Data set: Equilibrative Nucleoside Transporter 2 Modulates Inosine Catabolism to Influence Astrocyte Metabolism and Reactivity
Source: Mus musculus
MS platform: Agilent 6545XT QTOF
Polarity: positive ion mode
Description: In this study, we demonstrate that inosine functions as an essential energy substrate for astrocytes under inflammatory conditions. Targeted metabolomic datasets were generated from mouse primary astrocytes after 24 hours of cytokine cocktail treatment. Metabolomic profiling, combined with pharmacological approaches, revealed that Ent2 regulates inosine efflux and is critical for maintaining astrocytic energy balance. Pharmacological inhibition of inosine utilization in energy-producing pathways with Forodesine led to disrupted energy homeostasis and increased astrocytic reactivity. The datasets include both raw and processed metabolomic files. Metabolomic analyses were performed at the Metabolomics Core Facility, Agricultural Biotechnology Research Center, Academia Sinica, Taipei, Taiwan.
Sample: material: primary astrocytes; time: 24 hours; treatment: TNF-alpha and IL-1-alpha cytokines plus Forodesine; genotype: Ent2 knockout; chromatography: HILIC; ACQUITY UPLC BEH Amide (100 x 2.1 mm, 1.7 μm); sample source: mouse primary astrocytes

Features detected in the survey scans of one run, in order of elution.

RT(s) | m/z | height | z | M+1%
195 | 245.161 | 3.9e2 | - | -
195 | 128.070 | 3.6e2 | - | -
195 | 122.096 | 3.0e2 | - | -
196 | 241.154 | 1.2e3 | - | -
196 | 268.090 | 1.2e3 | - | -
196 | 196.170 | 3.0e2 | - | -
196 | 144.927 | 1.5e3 | - | -
196 | 246.108 | 1.3e3 | - | -
196 | 100.040 | 1.1e3 | - | -
196 | 214.154 | 9.9e2 | - | -
196 | 229.082 | 7.2e2 | - | -
196 | 202.179 | 5.1e2 | - | -
196 | 213.208 | 3.9e2 | - | -
196 | 119.088 | 3.4e2 | - | -
196 | 143.081 | 3.2e2 | - | -
196 | 296.243 | 3.0e2 | - | -
197 | 169.096 | 6.3e2 | - | -
197 | 200.138 | 3.6e2 | - | -
197 | 95.060 | 1.4e3 | - | -
197 | 284.064 | 1.1e3 | - | -
197 | 75.092 | 6.9e2 | - | -
197 | 76.076 | 4.3e2 | - | -
198 | 204.226 | 1.0e3 | - | -
198 | 162.899 | 3.9e2 | - | -
198 | 316.785 | 1.1e3 | - | -
199 | 510.740 | 1.5e3 | - | -
199 | 428.794 | 1.1e3 | - | -
199 | 180.872 | 9.1e2 | - | -
199 | 414.760 | 7.3e2 | - | -
199 | 512.737 | 6.0e2 | - | -
199 | 430.793 | 5.2e2 | - | -
199 | 218.942 | 4.9e2 | - | -
200 | 608.717 | 1.6e3 | - | -
200 | 374.827 | 1.5e3 | - | -
200 | 706.694 | 1.2e3 | - | -
200 | 624.747 | 9.4e2 | - | -
200 | 708.689 | 8.8e2 | - | -
200 | 610.714 | 8.2e2 | - | -
200 | 316.919 | 8.2e2 | - | -
200 | 528.769 | 8.0e2 | - | -
200 | 626.746 | 6.1e2 | - | -
200 | 472.804 | 1.5e3 | - | -
200 | 584.813 | 1.3e3 | - | -
200 | 804.670 | 1.3e3 | 1 | 47
200 | 904.642 | 1.0e3 | 1 | 30
200 | 902.646 | 7.7e2 | 1 | 76
200 | 292.881 | 7.6e2 | - | -
200 | 586.811 | 6.9e2 | - | -
200 | 722.725 | 6.5e2 | - | -
200 | 834.689 | 5.1e2 | 1 | 79
200 | 572.777 | 4.8e2 | - | -
200 | 953.631 | 4.5e2 | - | -
200 | 610.850 | 3.6e2 | - | -
201 | 964.681 | 1.1e3 | - | -
201 | 1100.596 | 1.0e3 | 1 | 44
201 | 670.754 | 7.6e2 | - | -
201 | 1098.601 | 6.8e2 | 1 | 55
201 | 1002.619 | 6.8e2 | - | -
201 | 785.701 | 6.4e2 | - | -
201 | 488.835 | 6.2e2 | - | -
201 | 1000.622 | 5.2e2 | 1 | 66
201 | 786.699 | 5.2e2 | - | -
201 | 736.713 | 4.8e2 | - | -
201 | 784.703 | 4.4e2 | - | -
201 | 833.691 | 3.8e2 | - | -
201 | 883.677 | 5.7e2 | 1 | 78
201 | 981.656 | 5.2e2 | 1 | 79
201 | 913.698 | 4.5e2 | - | -
201 | 931.669 | 3.5e2 | - | -
201 | 911.702 | 3.4e2 | - | -
201 | 1198.575 | 3.4e2 | - | -
201 | 1080.632 | 2.8e2 | - | -
202 | 866.707 | 7.1e2 | - | -
202 | 932.666 | 5.9e2 | 1 | 71
202 | 237.918 | 4.7e2 | - | -
202 | 814.722 | 4.0e2 | - | -
202 | 980.661 | 3.3e2 | - | -
202 | 1258.610 | 3.2e2 | - | -
202 | 1156.643 | 1.5e3 | 1 | 34
202 | 725.803 | 1.1e3 | - | -
202 | 434.867 | 4.1e2 | - | -
202 | 1108.651 | 3.4e2 | - | -
202 | 632.819 | 3.4e2 | - | -
203 | 1256.614 | 6.3e2 | - | -
203 | 1254.618 | 4.2e2 | - | -
203 | 1010.676 | 3.9e2 | 1 | 85
203 | 238.913 | 7.9e2 | - | -
203 | 912.698 | 5.6e2 | - | -
203 | 1452.568 | 2.9e2 | - | -
204 | 336.890 | 1.6e3 | - | -
204 | 1354.591 | 3.5e2 | - | -
205 | 431.873 | 7.0e2 | - | -
205 | 1120.703 | 5.3e2 | - | -
206 | 823.779 | 9.1e2 | - | -
206 | 826.773 | 9.2e2 | - | -
206 | 140.937 | 4.5e2 | - | -
207 | 924.750 | 1.1e3 | - | -
207 | 1022.726 | 7.0e2 | - | -
207 | 923.754 | 5.9e2 | - | -
207 | 1116.706 | 1.4e3 | 1 | 45
